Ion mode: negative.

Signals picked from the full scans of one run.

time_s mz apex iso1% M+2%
144 380.063 4.1e0 - -
144 249.052 4.1e0 - -
145 163.039 4.3e1 - -
145 183.010 1.6e1 - -
145 119.048 1.1e1 - -
145 142.942 2.9e1 - -
145 234.972 2.0e1 - -
146 414.004 2.1e1 - -
146 443.016 1.1e1 - -
146 769.045 8.1e0 - -
147 116.921 1.2e1 - -
147 161.042 4.5e1 - -
147 101.023 2.9e1 - -
147 146.940 9.1e0 - -
148 356.989 4.1e1 - -
148 698.071 3.5e1 - -
148 113.023 3.4e1 - -
148 646.094 1.4e1 - -
148 611.128 2.5e1 - -
149 306.078 9.1e0 - -
149 128.033 7.1e0 - -
149 102.945 1.5e1 - -
151 229.021 9.5e0 - -
151 146.942 5.1e0 - -
151 152.902 1.1e1 - -
151 389.036 6.1e0 - -
152 452.051 3.8e1 - -
152 386.995 2.0e1 - -
152 206.972 8.1e0 - -
153 137.007 4.7e1 - -
153 162.989 7.1e0 - -
153 132.866 5.1e0 - -
154 147.042 4.6e1 - -
154 103.052 1.3e1 - -
154 697.031 7.1e0 - -
155 461.029 5.1e1 - -
155 465.045 5.0e1 - -
155 462.028 3.1e1 - -
155 134.985 1.0e1 - -
155 367.110 1.0e1 - -
